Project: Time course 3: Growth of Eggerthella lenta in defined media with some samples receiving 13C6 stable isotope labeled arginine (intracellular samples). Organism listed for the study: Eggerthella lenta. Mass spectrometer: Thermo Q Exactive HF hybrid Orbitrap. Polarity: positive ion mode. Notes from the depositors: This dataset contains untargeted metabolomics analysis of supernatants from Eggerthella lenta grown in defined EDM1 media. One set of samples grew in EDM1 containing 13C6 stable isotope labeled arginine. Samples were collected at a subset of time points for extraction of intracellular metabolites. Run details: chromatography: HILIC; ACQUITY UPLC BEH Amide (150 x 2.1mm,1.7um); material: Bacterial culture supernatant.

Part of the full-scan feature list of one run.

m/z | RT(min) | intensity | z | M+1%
123.079 | 0.25 | 1.8e5 | - | -
124.087 | 0.25 | 8.2e4 | - | -
214.090 | 0.25 | 7.4e4 | - | -
182.962 | 1.04 | 5.4e5 | - | -
272.903 | 1.04 | 4.3e5 | - | -
241.228 | 1.04 | 3.4e5 | - | -
300.897 | 1.04 | 3.3e5 | - | -
296.259 | 1.04 | 2.9e5 | - | -
155.974 | 1.04 | 2.7e5 | - | -
276.897 | 1.04 | 2.4e5 | - | -
116.972 | 1.05 | 6.8e5 | - | -
112.956 | 1.05 | 6.7e5 | - | -
98.969 | 1.05 | 6.1e5 | - | -
111.968 | 1.05 | 6.0e5 | - | -
115.964 | 1.05 | 5.7e5 | - | -
303.904 | 1.05 | 5.6e5 | - | -
100.957 | 1.05 | 5.6e5 | - | -
161.970 | 1.05 | 5.4e5 | - | -
233.915 | 1.05 | 5.0e5 | - | -
540.725 | 1.05 | 4.5e5 | - | -
88.932 | 1.05 | 4.2e5 | - | -
235.914 | 1.05 | 4.0e5 | - | -
537.727 | 1.05 | 3.7e5 | - | -
357.311 | 1.05 | 3.6e5 | - | -
473.265 | 1.05 | 3.5e5 | - | -
116.952 | 1.05 | 3.4e5 | - | -
89.940 | 1.05 | 2.9e5 | - | -
154.967 | 1.05 | 2.7e5 | - | -
437.816 | 1.05 | 2.6e5 | - | -
245.866 | 1.05 | 2.5e5 | - | -
304.903 | 1.05 | 2.3e5 | - | -
62.929 | 1.05 | 2.0e5 | - | -
314.850 | 1.05 | 1.8e5 | - | -
142.991 | 1.06 | 6.8e5 | - | -
515.137 | 1.06 | 6.1e5 | - | -
145.979 | 1.06 | 5.7e5 | - | -
135.081 | 1.06 | 5.4e5 | - | -
96.961 | 1.06 | 4.6e5 | - | -
108.058 | 1.06 | 4.3e5 | - | -
115.316 | 1.06 | 3.6e5 | - | -
107.086 | 1.06 | 3.4e5 | - | -
126.968 | 1.06 | 3.4e5 | - | -
147.978 | 1.06 | 3.0e5 | - | -
127.968 | 1.06 | 1.6e5 | - | -
157.974 | 1.07 | 6.1e5 | - | -
214.071 | 1.08 | 6.2e5 | - | -
115.964 | 1.08 | 4.6e5 | - | -
343.332 | 1.08 | 4.1e5 | - | -
141.949 | 1.08 | 3.1e5 | - | -
147.952 | 1.08 | 2.7e5 | - | -
99.013 | 1.08 | 2.5e5 | - | -
163.965 | 1.08 | 2.3e5 | - | -
88.022 | 1.08 | 1.7e5 | - | -
228.196 | 1.08 | 1.7e5 | - | -
214.060 | 1.08 | 1.5e5 | - | -
302.916 | 1.08 | 1.4e5 | - | -
284.897 | 1.08 | 1.3e5 | - | -
70.942 | 1.08 | 1.3e5 | - | -
361.820 | 1.08 | 1.2e5 | - | -
97.932 | 1.08 | 9.3e4 | - | -
185.989 | 1.08 | 5.1e5 | - | -
146.987 | 1.08 | 2.6e5 | - | -
141.484 | 1.08 | 1.1e5 | - | -
144.990 | 1.09 | 5.2e5 | - | -
125.972 | 1.09 | 3.7e5 | - | -
144.992 | 1.09 | 2.0e5 | - | -
144.952 | 1.09 | 1.5e5 | - | -
138.993 | 1.09 | 1.4e5 | - | -
183.985 | 1.10 | 4.0e5 | - | -
214.065 | 1.10 | 3.5e5 | - | -
139.999 | 1.10 | 3.0e5 | - | -
146.948 | 1.10 | 9.2e4 | - | -
312.044 | 1.11 | 5.5e5 | - | -
388.343 | 1.11 | 4.6e5 | - | -
296.259 | 1.11 | 3.7e5 | - | -
84.081 | 1.11 | 3.4e5 | - | -
160.973 | 1.11 | 3.0e5 | - | -
146.987 | 1.11 | 2.4e5 | - | -
200.164 | 1.11 | 2.2e5 | - | -
90.009 | 1.11 | 1.7e5 | - | -
550.629 | 1.11 | 1.5e5 | - | -
128.107 | 1.11 | 1.4e5 | - | -
159.027 | 1.11 | 1.1e5 | - | -
161.973 | 1.11 | 9.9e4 | - | -
169.170 | 1.11 | 9.8e4 | - | -
103.131 | 1.11 | 9.2e4 | - | -
182.291 | 1.11 | 8.9e4 | - | -
186.149 | 1.12 | 7.3e5 | - | -
184.540 | 1.12 | 6.0e5 | - | -
154.990 | 1.12 | 5.8e5 | - | -
130.159 | 1.12 | 5.5e5 | - | -
87.004 | 1.12 | 5.2e5 | - | -
125.108 | 1.12 | 4.9e5 | - | -
196.048 | 1.12 | 4.6e5 | - | -
112.018 | 1.12 | 4.4e5 | - | -
100.510 | 1.12 | 4.3e5 | - | -
195.186 | 1.12 | 4.3e5 | - | -
77.999 | 1.12 | 4.1e5 | - | -
122.964 | 1.12 | 4.1e5 | - | -
142.956 | 1.12 | 3.8e5 | - | -
110.522 | 1.12 | 3.8e5 | - | -
408.788 | 1.12 | 3.5e5 | - | -
304.892 | 1.12 | 3.4e5 | - | -
98.014 | 1.12 | 3.1e5 | - | -
224.201 | 1.12 | 3.0e5 | - | -
172.134 | 1.12 | 3.0e5 | - | -
175.535 | 1.12 | 2.9e5 | - | -
274.274 | 1.12 | 2.8e5 | - | -
316.321 | 1.12 | 2.8e5 | - | -
109.022 | 1.12 | 2.8e5 | - | -
137.988 | 1.12 | 2.8e5 | - | -
169.977 | 1.12 | 2.8e5 | - | -
185.984 | 1.12 | 2.8e5 | - | -
158.972 | 1.12 | 2.6e5 | - | -
128.071 | 1.12 | 2.4e5 | - | -
114.964 | 1.12 | 2.2e5 | - | -
131.974 | 1.12 | 2.2e5 | - | -
286.274 | 1.12 | 2.1e5 | - | -
97.965 | 1.12 | 2.0e5 | - | -
182.191 | 1.12 | 1.9e5 | - | -
90.507 | 1.12 | 1.9e5 | - | -
68.994 | 1.12 | 1.9e5 | - | -
118.943 | 1.12 | 1.9e5 | - | -
218.212 | 1.12 | 1.7e5 | - | -
89.060 | 1.12 | 1.7e5 | - | -
684.654 | 1.12 | 1.6e5 | - | -
449.815 | 1.12 | 1.6e5 | - | -
170.118 | 1.12 | 1.5e5 | - | -
144.066 | 1.12 | 1.5e5 | - | -
143.154 | 1.12 | 1.5e5 | - | -
400.822 | 1.12 | 1.4e5 | - | -
99.948 | 1.12 | 1.2e5 | - | -
168.138 | 1.12 | 1.1e5 | - | -
436.820 | 1.12 | 1.1e5 | - | -
147.013 | 1.12 | 1.1e5 | - | -
355.877 | 1.12 | 9.8e4 | - | -
97.987 | 1.12 | 8.9e4 | - | -
210.059 | 1.13 | 6.5e5 | - | -
137.000 | 1.13 | 5.2e5 | - | -
302.269 | 1.13 | 5.1e5 | - | -
96.972 | 1.13 | 4.8e5 | - | -
129.959 | 1.13 | 4.2e5 | - | -
105.045 | 1.13 | 3.9e5 | - | -
107.070 | 1.13 | 3.4e5 | - | -
120.081 | 1.13 | 3.3e5 | - | -
314.015 | 1.13 | 3.0e5 | - | -
170.027 | 1.13 | 2.5e5 | - | -
318.908 | 1.13 | 2.3e5 | - | -
180.160 | 1.13 | 1.8e5 | - | -
111.985 | 1.13 | 1.7e5 | - | -
474.847 | 1.13 | 1.6e5 | - | -
97.040 | 1.13 | 9.4e4 | - | -
213.212 | 1.14 | 3.8e5 | - | -
214.973 | 1.14 | 3.8e5 | - | -
97.076 | 1.14 | 3.4e5 | - | -
95.049 | 1.14 | 2.7e5 | - | -
174.953 | 1.14 | 2.6e5 | - | -
226.217 | 1.14 | 2.3e5 | - | -
136.076 | 1.14 | 1.7e5 | - | -
150.058 | 1.14 | 1.6e5 | - | -
220.133 | 1.14 | 1.5e5 | - | -
137.999 | 1.14 | 1.1e5 | - | -
190.123 | 1.14 | 1.0e5 | - | -
192.138 | 1.15 | 2.8e5 | - | -
166.098 | 1.15 | 2.4e5 | - | -
115.087 | 1.15 | 2.1e5 | - | -
115.979 | 1.15 | 1.4e5 | - | -
337.121 | 1.15 | 1.2e5 | - | -
195.124 | 1.15 | 1.1e5 | - | -
141.484 | 1.15 | 9.7e4 | - | -
133.927 | 1.15 | 9.5e4 | - | -
200.074 | 1.15 | 8.9e4 | - | -
94.041 | 1.15 | 8.1e4 | - | -
214.146 | 1.16 | 7.0e5 | - | -
141.964 | 1.16 | 6.0e5 | - | -
182.994 | 1.16 | 5.1e5 | - | -
126.968 | 1.16 | 2.1e5 | - | -
143.082 | 1.16 | 1.2e5 | - | -
96.081 | 1.16 | 1.1e5 | - | -
382.809 | 1.16 | 9.6e4 | - | -
98.966 | 1.16 | 8.6e4 | - | -
76.039 | 1.16 | 6.4e4 | - | -
172.957 | 1.16 | 6.6e5 | - | -
90.055 | 1.16 | 4.6e5 | - | -
214.112 | 1.16 | 3.7e5 | - | -
120.066 | 1.16 | 2.6e5 | - | -
235.914 | 1.16 | 2.5e5 | - | -
183.030 | 1.16 | 2.3e5 | - | -
125.071 | 1.16 | 2.2e5 | - | -
127.979 | 1.16 | 2.0e5 | - | -
173.985 | 1.16 | 1.8e5 | - | -
277.860 | 1.16 | 1.6e5 | - | -
234.115 | 1.16 | 1.4e5 | - | -
320.884 | 1.16 | 1.1e5 | - | -
199.001 | 1.16 | 8.5e4 | - | -
73.084 | 1.16 | 8.0e4 | - | -
581.750 | 1.16 | 8.0e4 | - | -
208.181 | 1.16 | 7.8e4 | - | -
378.814 | 1.17 | 5.5e5 | - | -
144.989 | 1.17 | 4.5e5 | - | -
276.897 | 1.17 | 1.4e5 | - | -
419.840 | 1.17 | 1.3e5 | - | -
201.976 | 1.17 | 1.2e5 | - | -
266.873 | 1.17 | 7.6e4 | - | -
327.918 | 1.19 | 6.8e5 | - | -
505.750 | 1.19 | 5.5e5 | 1 | 23
332.911 | 1.19 | 5.1e5 | - | -
432.822 | 1.19 | 4.8e5 | - | -
130.967 | 1.19 | 3.4e5 | - | -
233.915 | 1.19 | 3.3e5 | - | -
198.177 | 1.19 | 3.3e5 | - | -
318.887 | 1.19 | 3.2e5 | - | -
183.001 | 1.19 | 2.1e5 | - | -
146.974 | 1.19 | 1.9e5 | - | -
404.816 | 1.19 | 1.9e5 | - | -
144.993 | 1.19 | 1.7e5 | - | -
228.008 | 1.19 | 1.7e5 | - | -
302.916 | 1.19 | 1.6e5 | - | -
259.894 | 1.19 | 1.5e5 | - | -
331.918 | 1.19 | 1.4e5 | - | -
463.726 | 1.19 | 1.3e5 | - | -
652.682 | 1.19 | 1.3e5 | - | -
503.754 | 1.19 | 1.2e5 | - | -
376.818 | 1.19 | 1.1e5 | - | -
361.820 | 1.19 | 9.9e4 | - | -
127.123 | 1.19 | 9.1e4 | - | -
197.980 | 1.19 | 9.0e4 | - | -
524.744 | 1.19 | 8.4e4 | - | -
379.816 | 1.19 | 7.4e4 | - | -
200.996 | 1.20 | 5.7e5 | - | -
188.979 | 1.20 | 5.4e5 | - | -
357.824 | 1.20 | 4.4e5 | 1 | 19
158.949 | 1.20 | 3.5e5 | - | -
160.965 | 1.20 | 3.4e5 | - | -
360.821 | 1.20 | 2.4e5 | - | -
582.658 | 1.20 | 1.9e5 | - | -
437.796 | 1.20 | 1.6e5 | - | -
363.790 | 1.20 | 1.5e5 | - | -
400.846 | 1.20 | 1.5e5 | - | -
200.192 | 1.20 | 1.4e5 | - | -
290.887 | 1.20 | 1.4e5 | - | -
297.917 | 1.20 | 1.3e5 | - | -
108.081 | 1.20 | 1.2e5 | - | -
380.814 | 1.20 | 1.0e5 | - | -
512.727 | 1.20 | 9.6e4 | - | -
176.960 | 1.20 | 9.3e4 | - | -
320.793 | 1.20 | 7.9e4 | - | -
99.092 | 1.20 | 7.0e4 | - | -
390.838 | 1.21 | 8.8e4 | - | -
282.883 | 1.21 | 8.5e4 | - | -
90.507 | 1.22 | 1.0e5 | - | -
111.020 | 1.23 | 7.0e5 | - | -
91.054 | 1.23 | 6.1e5 | - | -
376.939 | 1.23 | 4.1e5 | - | -
97.514 | 1.23 | 3.4e5 | - | -
230.011 | 1.23 | 3.1e5 | - | -
188.016 | 1.23 | 3.0e5 | - | -
226.012 | 1.23 | 2.4e5 | - | -
110.522 | 1.23 | 2.2e5 | - | -
98.014 | 1.23 | 1.6e5 | - | -
146.989 | 1.23 | 1.1e5 | - | -
175.535 | 1.23 | 8.1e4 | - | -
90.009 | 1.23 | 7.9e4 | - | -
205.017 | 1.23 | 6.6e4 | - | -
277.028 | 1.24 | 7.0e5 | - | -
395.947 | 1.24 | 5.7e5 | - | -
336.909 | 1.24 | 5.1e5 | - | -
454.845 | 1.24 | 3.9e5 | - | -
214.150 | 1.24 | 3.9e5 | - | -
163.991 | 1.24 | 3.6e5 | - | -
381.932 | 1.24 | 3.5e5 | - | -
99.014 | 1.24 | 3.5e5 | - | -
87.004 | 1.24 | 2.7e5 | - | -
109.022 | 1.24 | 2.0e5 | - | -
143.981 | 1.24 | 1.7e5 | - | -
122.964 | 1.24 | 1.6e5 | - | -
183.033 | 1.24 | 1.5e5 | - | -
196.048 | 1.24 | 1.0e5 | - | -
184.181 | 1.24 | 6.7e4 | - | -
108.518 | 1.25 | 1.1e5 | - | -
195.123 | 1.25 | 7.6e4 | - | -
338.892 | 1.25 | 7.2e5 | - | -
359.913 | 1.25 | 5.7e5 | - | -
143.957 | 1.25 | 4.5e5 | - | -
318.886 | 1.25 | 3.4e5 | - | -
538.744 | 1.25 | 1.9e5 | - | -
99.969 | 1.25 | 1.5e5 | - | -
177.980 | 1.25 | 1.0e5 | - | -
213.983 | 1.26 | 4.1e5 | - | -
89.107 | 1.26 | 1.0e5 | - | -
375.920 | 1.27 | 6.0e5 | - | -
130.065 | 1.27 | 5.7e5 | - | -
310.048 | 1.27 | 3.8e5 | - | -
521.851 | 1.27 | 2.6e5 | - | -
393.931 | 1.27 | 2.1e5 | - | -
414.952 | 1.27 | 1.9e5 | - | -
214.061 | 1.27 | 1.4e5 | - | -
214.067 | 1.28 | 2.8e5 | - | -
213.213 | 1.29 | 1.8e5 | - | -
104.071 | 1.29 | 8.7e4 | - | -
214.052 | 1.29 | 6.5e4 | - | -
84.946 | 1.29 | 5.6e4 | - | -
314.850 | 1.30 | 1.0e5 | - | -
181.170 | 1.30 | 7.7e4 | - | -
466.724 | 1.30 | 7.3e4 | - | -
98.966 | 1.30 | 5.4e4 | - | -
610.653 | 1.31 | 6.8e4 | - | -
112.967 | 1.31 | 5.2e4 | - | -
146.096 | 1.31 | 5.2e4 | - | -
141.953 | 1.32 | 5.6e5 | - | -
139.999 | 1.32 | 2.7e5 | - | -
196.162 | 1.32 | 2.5e5 | - | -
165.025 | 1.32 | 8.3e4 | - | -
290.913 | 1.32 | 7.4e4 | - | -
103.131 | 1.32 | 6.2e4 | - | -
211.200 | 1.32 | 5.6e4 | - | -
126.955 | 1.32 | 5.5e4 | - | -
224.012 | 1.33 | 4.3e5 | - | -
197.001 | 1.33 | 2.1e5 | - | -
146.975 | 1.33 | 1.2e5 | - | -
181.015 | 1.33 | 9.5e4 | - | -
182.022 | 1.33 | 7.1e4 | - | -
182.292 | 1.33 | 6.7e4 | - | -
239.150 | 1.33 | 6.1e4 | - | -
122.060 | 1.33 | 5.9e4 | - | -
166.032 | 1.33 | 3.5e5 | - | -
196.152 | 1.33 | 9.4e4 | - | -
474.847 | 1.33 | 9.4e4 | - | -
209.946 | 1.33 | 9.3e4 | - | -
298.893 | 1.33 | 8.2e4 | - | -
124.112 | 1.33 | 8.1e4 | - | -
137.999 | 1.33 | 7.4e4 | - | -
183.683 | 1.33 | 7.1e4 | - | -
180.022 | 1.33 | 6.0e4 | - | -
221.994 | 1.33 | 4.5e4 | - | -
408.788 | 1.34 | 2.7e5 | - | -
202.123 | 1.34 | 2.2e5 | - | -
99.014 | 1.34 | 2.1e5 | - | -
289.249 | 1.34 | 2.1e5 | - | -
339.137 | 1.34 | 1.6e5 | - | -
177.999 | 1.34 | 9.7e4 | - | -
579.750 | 1.34 | 9.1e4 | - | -
196.119 | 1.34 | 8.0e4 | - | -
300.921 | 1.34 | 6.9e4 | - | -
465.725 | 1.34 | 6.5e4 | - | -
404.816 | 1.34 | 5.9e4 | - | -
62.929 | 1.34 | 5.7e4 | - | -
284.897 | 1.34 | 5.0e4 | - | -
200.075 | 1.34 | 4.5e4 | - | -
214.033 | 1.35 | 4.2e5 | - | -
183.985 | 1.35 | 2.3e5 | - | -
449.814 | 1.35 | 1.6e5 | - | -
215.105 | 1.35 | 1.5e5 | - | -
182.940 | 1.35 | 1.5e5 | - | -
214.120 | 1.35 | 1.3e5 | - | -
419.316 | 1.35 | 7.8e4 | - | -
283.898 | 1.35 | 7.2e4 | - | -
158.998 | 1.35 | 6.8e4 | - | -
110.060 | 1.35 | 5.0e4 | - | -
142.987 | 1.35 | 5.0e4 | - | -
651.680 | 1.36 | 1.5e5 | - | -
139.087 | 1.36 | 1.1e5 | - | -
97.973 | 1.36 | 9.3e4 | - | -
302.916 | 1.36 | 8.3e4 | - | -
168.158 | 1.36 | 7.4e4 | - | -
234.115 | 1.36 | 7.2e4 | - | -
403.829 | 1.36 | 6.8e4 | - | -
121.040 | 1.36 | 6.1e4 | - | -
214.211 | 1.36 | 5.6e4 | - | -
194.118 | 1.36 | 5.4e4 | - | -
168.920 | 1.36 | 5.4e4 | - | -
99.055 | 1.36 | 4.4e4 | - | -
540.724 | 1.37 | 1.3e5 | - | -
119.975 | 1.37 | 8.0e4 | - | -
230.175 | 1.38 | 3.6e5 | - | -
212.165 | 1.38 | 3.1e5 | - | -
198.196 | 1.39 | 9.3e4 | - | -
118.123 | 1.39 | 6.3e4 | - | -
187.152 | 1.39 | 6.3e4 | - | -
183.150 | 1.39 | 5.9e4 | - | -
141.953 | 1.40 | 5.8e5 | - | -
214.149 | 1.40 | 3.3e5 | - | -
144.977 | 1.40 | 2.5e5 | - | -
99.014 | 1.40 | 1.5e5 | - | -
400.822 | 1.40 | 1.2e5 | - | -
197.168 | 1.40 | 1.0e5 | - | -
211.200 | 1.40 | 7.7e4 | - | -
478.818 | 1.40 | 5.1e4 | - | -
195.157 | 1.41 | 3.9e5 | - | -
96.961 | 1.41 | 2.7e5 | - | -
141.991 | 1.41 | 1.5e5 | - | -
215.105 | 1.41 | 1.4e5 | - | -
127.039 | 1.41 | 7.5e4 | - | -
217.098 | 1.41 | 7.4e4 | - | -
159.027 | 1.41 | 6.4e4 | - | -
290.913 | 1.41 | 4.8e4 | - | -
139.999 | 1.42 | 2.7e5 | - | -
214.126 | 1.42 | 9.8e4 | - | -
233.122 | 1.42 | 8.4e4 | - | -
355.877 | 1.42 | 7.2e4 | - | -
